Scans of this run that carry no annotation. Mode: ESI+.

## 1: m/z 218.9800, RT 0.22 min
strong (>30%): 218.984
medium (5-30%): 84.960 190.989 200.973
weak (<5%): 84.081 134.999 153.009 162.994 172.978 191.989 201.974

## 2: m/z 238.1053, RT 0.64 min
strong (>30%): 238.105
medium (5-30%): 68.917 84.081 84.960 101.108 132.903

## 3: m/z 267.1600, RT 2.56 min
strong (>30%): 82.898 120.072 159.051 249.146

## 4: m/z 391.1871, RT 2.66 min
strong (>30%): 273.123 391.187
medium (5-30%): 135.129 291.133
weak (<5%): 57.018

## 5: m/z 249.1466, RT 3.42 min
strong (>30%): 249.146
medium (5-30%): 194.042
weak (<5%): 203.143 234.924

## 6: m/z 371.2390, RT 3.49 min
strong (>30%): 371.238
medium (5-30%): 187.148 211.149 353.248

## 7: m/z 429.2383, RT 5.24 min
strong (>30%): 429.232
medium (5-30%): 51.982 82.997 119.085 149.032 149.096

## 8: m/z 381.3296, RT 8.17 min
strong (>30%): 381.330
medium (5-30%): 129.048 145.043 184.890

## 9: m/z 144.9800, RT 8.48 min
strong (>30%): 121.966
medium (5-30%): 62.929 103.955
weak (<5%): 144.982

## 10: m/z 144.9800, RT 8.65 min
strong (>30%): 121.966
medium (5-30%): 62.929 103.955

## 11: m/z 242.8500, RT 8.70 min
strong (>30%): 184.889
medium (5-30%): 60.069 132.086

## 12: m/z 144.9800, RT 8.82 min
strong (>30%): 121.966
medium (5-30%): 62.929 103.955
weak (<5%): 144.982

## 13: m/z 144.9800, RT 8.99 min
strong (>30%): 121.966
medium (5-30%): 62.929 103.955
weak (<5%): 144.982

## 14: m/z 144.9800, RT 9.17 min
strong (>30%): 121.966
medium (5-30%): 62.929 103.955
weak (<5%): 144.982

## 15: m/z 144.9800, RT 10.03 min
strong (>30%): 121.966
medium (5-30%): 62.929 103.955
weak (<5%): 144.982

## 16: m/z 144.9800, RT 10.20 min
strong (>30%): 121.966
medium (5-30%): 62.929 103.956
weak (<5%): 144.982

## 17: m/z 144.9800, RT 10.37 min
strong (>30%): 121.966
medium (5-30%): 62.929 103.956
weak (<5%): 144.982

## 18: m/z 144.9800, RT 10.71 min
strong (>30%): 121.966
medium (5-30%): 62.929 103.956
weak (<5%): 144.982

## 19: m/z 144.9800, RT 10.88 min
strong (>30%): 121.966
medium (5-30%): 62.929 103.955
weak (<5%): 144.982

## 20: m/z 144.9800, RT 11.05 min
strong (>30%): 121.966
medium (5-30%): 62.929 103.956
weak (<5%): 144.982

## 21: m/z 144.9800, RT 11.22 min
strong (>30%): 121.966
medium (5-30%): 62.929 103.955
weak (<5%): 144.982

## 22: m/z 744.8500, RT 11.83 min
strong (>30%): 64.978 200.952
medium (5-30%): 162.987 222.852 336.927 409.099 443.252 534.169 573.769 632.469 650.467 722.471
weak (<5%): 53.987

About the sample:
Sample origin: Rattus
Mass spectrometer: Q Exactive
Preparation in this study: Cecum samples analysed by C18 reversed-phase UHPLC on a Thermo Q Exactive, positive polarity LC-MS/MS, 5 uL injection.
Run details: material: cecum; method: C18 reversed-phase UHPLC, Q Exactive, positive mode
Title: SEED - Rat Cecum
Tags: SEED, CMI, rat, cecum
